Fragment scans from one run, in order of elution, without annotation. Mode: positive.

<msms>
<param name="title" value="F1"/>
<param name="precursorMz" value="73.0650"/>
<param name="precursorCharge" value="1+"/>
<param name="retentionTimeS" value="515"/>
<mz>56.050 60.397 73.065</mz>
<height>15 10 100</height>
</msms>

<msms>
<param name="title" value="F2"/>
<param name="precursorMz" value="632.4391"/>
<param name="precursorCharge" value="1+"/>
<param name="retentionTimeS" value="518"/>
<mz>93.040 105.041 148.817 243.777 247.033 250.750 302.210 303.213 314.210 316.225 373.282 511.594 614.430 615.436 632.437</mz>
<height>3 3 4 4 4 4 100 7 19 15 44 4 48 8 40</height>
</msms>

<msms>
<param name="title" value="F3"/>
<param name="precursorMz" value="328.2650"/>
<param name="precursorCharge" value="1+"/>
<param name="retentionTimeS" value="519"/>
<mz>75.027 76.026 93.037 98.984 117.073 268.120 286.219 298.130 304.229</mz>
<height>100 3 38 58 25 5 13 10 19</height>
</msms>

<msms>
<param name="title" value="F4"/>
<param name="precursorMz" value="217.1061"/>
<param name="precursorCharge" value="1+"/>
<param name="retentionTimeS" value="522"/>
<mz>55.055 67.055 69.070 79.055 81.070 83.050 83.086 89.060 93.070 97.101 101.060 107.085 109.101 111.044 111.080 111.117 117.070 121.101 125.096 126.099 129.055 129.070 131.001 135.080 135.117 153.090 155.070 171.101 171.138 173.080 189.112 199.096 199.132 217.104</mz>
<height>24 11 59 15 5 18 21 12 13 65 10 44 5 44 4 31 4 4 100 3 3 4 3 25 3 21 78 4 12 64 3 5 3 99</height>
</msms>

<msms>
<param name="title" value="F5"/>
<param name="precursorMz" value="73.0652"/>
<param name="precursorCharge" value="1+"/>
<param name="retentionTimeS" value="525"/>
<mz>56.050 62.353 64.512 73.065</mz>
<height>25 14 14 100</height>
</msms>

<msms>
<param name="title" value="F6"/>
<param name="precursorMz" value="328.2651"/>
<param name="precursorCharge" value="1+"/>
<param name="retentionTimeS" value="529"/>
<mz>75.027 76.026 93.037 98.984 117.073 286.219 304.230</mz>
<height>100 4 36 35 22 12 19</height>
</msms>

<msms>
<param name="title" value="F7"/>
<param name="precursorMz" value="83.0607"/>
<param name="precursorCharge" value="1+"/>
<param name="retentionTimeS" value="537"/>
<mz>55.055 56.050 83.061</mz>
<height>70 100 67</height>
</msms>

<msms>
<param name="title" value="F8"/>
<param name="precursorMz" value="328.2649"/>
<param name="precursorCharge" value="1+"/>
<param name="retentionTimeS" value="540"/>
<mz>75.027 76.026 93.037 98.984 117.073 286.218 304.230 305.234</mz>
<height>100 4 37 37 21 10 19 4</height>
</msms>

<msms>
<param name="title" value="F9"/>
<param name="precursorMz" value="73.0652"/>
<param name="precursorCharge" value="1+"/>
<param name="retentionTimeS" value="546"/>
<mz>51.640 57.302 63.078 66.093 69.251 73.065</mz>
<height>30 29 29 31 31 100</height>
</msms>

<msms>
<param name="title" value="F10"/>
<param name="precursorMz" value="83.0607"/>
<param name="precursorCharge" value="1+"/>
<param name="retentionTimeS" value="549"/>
<mz>55.055 56.050 74.097 83.061</mz>
<height>41 64 23 100</height>
</msms>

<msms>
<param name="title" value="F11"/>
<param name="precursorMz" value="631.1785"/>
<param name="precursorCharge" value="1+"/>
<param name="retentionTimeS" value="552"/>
<mz>61.955 145.022 182.214 255.064 256.072 260.289 511.139 512.139 513.120 533.921 553.145 571.156</mz>
<height>6 7 7 54 9 8 100 14 31 8 15 17</height>
</msms>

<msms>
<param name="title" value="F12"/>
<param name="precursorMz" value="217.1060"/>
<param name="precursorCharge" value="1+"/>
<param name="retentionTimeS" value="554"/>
<mz>69.070 83.050 89.060 101.060 111.044 111.117 129.055 129.070 146.984 148.976 155.070 173.080 206.797 217.105</mz>
<height>47 12 5 5 34 26 4 4 2 3 72 63 3 100</height>
</msms>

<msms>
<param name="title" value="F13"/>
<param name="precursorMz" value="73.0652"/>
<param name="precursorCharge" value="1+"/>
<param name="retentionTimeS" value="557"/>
<mz>53.417 56.050 60.203 73.065</mz>
<height>10 23 9 100</height>
</msms>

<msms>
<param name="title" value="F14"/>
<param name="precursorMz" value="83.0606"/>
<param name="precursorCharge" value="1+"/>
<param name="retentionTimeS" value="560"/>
<mz>55.055 55.966 56.050 83.061</mz>
<height>38 14 92 100</height>
</msms>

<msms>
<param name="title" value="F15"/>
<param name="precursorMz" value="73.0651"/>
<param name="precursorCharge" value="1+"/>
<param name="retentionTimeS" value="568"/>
<mz>56.050 59.594 62.675 62.840 73.065</mz>
<height>27 11 14 12 100</height>
</msms>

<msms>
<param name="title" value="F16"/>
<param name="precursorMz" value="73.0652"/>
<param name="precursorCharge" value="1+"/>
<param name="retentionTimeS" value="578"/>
<mz>51.500 53.422 54.943 66.894 67.580 73.065</mz>
<height>14 14 14 14 17 100</height>
</msms>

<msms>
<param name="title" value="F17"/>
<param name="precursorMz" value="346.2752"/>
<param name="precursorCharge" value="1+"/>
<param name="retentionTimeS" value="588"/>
<mz>75.027 76.026 93.037 117.073 230.211 242.229 286.219 287.222 304.229 305.232</mz>
<height>100 3 23 18 4 5 49 7 45 6</height>
</msms>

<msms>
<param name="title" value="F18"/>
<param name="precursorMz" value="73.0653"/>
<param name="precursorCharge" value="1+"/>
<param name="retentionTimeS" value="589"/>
<mz>50.664 53.421 56.050 56.161 61.599 62.493 63.096 63.928 68.471 73.065</mz>
<height>13 16 29 17 16 14 15 18 15 100</height>
</msms>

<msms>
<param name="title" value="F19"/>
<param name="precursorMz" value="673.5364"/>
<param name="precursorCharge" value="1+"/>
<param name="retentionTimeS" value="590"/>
<mz>75.027 93.037 117.073 286.219 304.229 328.266</mz>
<height>100 23 44 15 26 7</height>
</msms>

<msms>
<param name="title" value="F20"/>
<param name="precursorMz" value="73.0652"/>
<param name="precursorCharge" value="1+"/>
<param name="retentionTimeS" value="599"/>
<mz>55.055 56.050 57.034 60.265 62.823 63.051 73.065</mz>
<height>9 21 10 9 10 9 100</height>
</msms>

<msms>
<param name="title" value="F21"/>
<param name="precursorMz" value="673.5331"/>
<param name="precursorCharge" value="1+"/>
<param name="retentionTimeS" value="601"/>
<mz>75.027 93.037 117.073 286.218 304.229 328.264</mz>
<height>100 27 39 11 28 11</height>
</msms>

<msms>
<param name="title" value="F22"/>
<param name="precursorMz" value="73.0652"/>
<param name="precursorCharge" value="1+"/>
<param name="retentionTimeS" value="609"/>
<mz>56.050 60.265 69.379 73.065</mz>
<height>22 9 10 100</height>
</msms>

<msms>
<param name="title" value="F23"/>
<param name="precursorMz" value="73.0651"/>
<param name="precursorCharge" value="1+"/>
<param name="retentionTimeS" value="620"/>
<mz>50.639 56.050 67.910 70.278 73.065</mz>
<height>12 14 11 16 100</height>
</msms>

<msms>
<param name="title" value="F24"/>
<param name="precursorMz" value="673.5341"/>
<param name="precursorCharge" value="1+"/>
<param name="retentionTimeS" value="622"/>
<mz>75.027 93.037 117.073 286.219 304.229 328.265</mz>
<height>100 28 41 17 19 11</height>
</msms>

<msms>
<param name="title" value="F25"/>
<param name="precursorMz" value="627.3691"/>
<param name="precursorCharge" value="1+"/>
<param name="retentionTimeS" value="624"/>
<mz>92.077 107.087 139.978 148.816 199.133 297.167 325.235 333.872 363.212 495.292 562.365</mz>
<height>5 4 4 5 18 10 31 6 79 100 5</height>
</msms>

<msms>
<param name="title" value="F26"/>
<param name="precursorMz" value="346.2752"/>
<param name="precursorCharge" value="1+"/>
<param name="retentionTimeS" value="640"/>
<mz>75.026 76.026 93.037 117.073 230.212 242.230 286.218 287.221 304.229 305.232</mz>
<height>100 3 19 20 4 4 58 10 47 6</height>
</msms>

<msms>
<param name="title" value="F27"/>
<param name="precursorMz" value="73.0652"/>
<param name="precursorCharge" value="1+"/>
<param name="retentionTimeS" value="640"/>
<mz>56.050 56.425 73.065</mz>
<height>21 13 100</height>
</msms>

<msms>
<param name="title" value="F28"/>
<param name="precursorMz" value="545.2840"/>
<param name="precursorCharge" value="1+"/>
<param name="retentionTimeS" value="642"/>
<mz>55.955 179.947 266.320 283.129 284.134 285.147 299.125 342.970 477.056</mz>
<height>3 4 5 100 7 21 10 6 5</height>
</msms>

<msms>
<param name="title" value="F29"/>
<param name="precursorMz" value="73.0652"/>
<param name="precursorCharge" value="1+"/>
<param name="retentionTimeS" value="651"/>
<mz>73.029 73.065</mz>
<height>24 100</height>
</msms>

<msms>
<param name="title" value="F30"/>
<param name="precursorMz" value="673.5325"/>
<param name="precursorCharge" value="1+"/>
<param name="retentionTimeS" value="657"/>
<mz>75.027 93.037 117.073 267.123 286.219 304.230 323.185 328.265</mz>
<height>100 27 37 9 12 20 9 9</height>
</msms>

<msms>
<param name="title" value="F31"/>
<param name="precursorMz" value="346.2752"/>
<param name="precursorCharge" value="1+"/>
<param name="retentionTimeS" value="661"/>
<mz>75.026 76.026 93.037 117.073 230.211 242.229 286.218 287.221 304.229 305.231</mz>
<height>100 3 28 22 5 5 47 7 58 9</height>
</msms>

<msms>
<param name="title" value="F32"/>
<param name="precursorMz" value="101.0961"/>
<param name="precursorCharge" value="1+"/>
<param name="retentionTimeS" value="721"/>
<mz>58.066 58.308 59.061 61.151 69.695 71.485 84.617 88.210 89.587</mz>
<height>31 10 100 10 11 9 15 10 10</height>
</msms>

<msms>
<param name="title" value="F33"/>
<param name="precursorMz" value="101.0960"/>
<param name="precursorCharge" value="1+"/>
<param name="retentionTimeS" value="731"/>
<mz>57.968 58.066 59.061 74.097</mz>
<height>13 36 100 28</height>
</msms>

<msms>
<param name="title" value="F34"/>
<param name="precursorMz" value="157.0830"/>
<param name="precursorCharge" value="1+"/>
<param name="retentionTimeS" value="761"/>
<mz>62.080 117.074 121.070 141.955 145.855 149.023 157.084</mz>
<height>5 8 6 8 7 13 100</height>
</msms>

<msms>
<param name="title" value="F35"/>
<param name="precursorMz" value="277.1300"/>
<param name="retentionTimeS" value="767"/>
<mz>115.039 129.018 133.049 157.049 177.800 207.020</mz>
<height>22 19 5 100 5 5</height>
</msms>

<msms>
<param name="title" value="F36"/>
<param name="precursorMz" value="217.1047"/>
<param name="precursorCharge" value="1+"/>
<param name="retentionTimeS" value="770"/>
<mz>68.930 111.044 155.070 173.080 217.104</mz>
<height>3 6 20 20 100</height>
</msms>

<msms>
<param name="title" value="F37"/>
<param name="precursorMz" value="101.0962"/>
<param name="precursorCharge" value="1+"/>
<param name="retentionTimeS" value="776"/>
<mz>58.066 59.061 68.902 83.991</mz>
<height>25 100 14 20</height>
</msms>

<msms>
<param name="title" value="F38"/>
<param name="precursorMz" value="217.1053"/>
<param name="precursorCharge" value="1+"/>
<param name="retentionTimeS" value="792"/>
<mz>111.044 155.070 173.081 217.104</mz>
<height>9 12 25 100</height>
</msms>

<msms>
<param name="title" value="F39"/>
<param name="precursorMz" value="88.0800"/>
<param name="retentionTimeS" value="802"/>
<mz>51.426 60.591 61.273 69.529 69.573 70.066</mz>
<height>36 54 46 49 53 100</height>
</msms>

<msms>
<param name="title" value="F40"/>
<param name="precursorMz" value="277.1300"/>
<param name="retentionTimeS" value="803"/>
<mz>115.039 129.018 133.049 157.049</mz>
<height>15 26 6 100</height>
</msms>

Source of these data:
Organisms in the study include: Bacteria, Fungi
Acquired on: Q Exactive Plus
Material: building material coupon swab
Setting: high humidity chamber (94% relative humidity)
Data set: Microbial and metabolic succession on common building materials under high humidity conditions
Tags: metabolomics, built environment
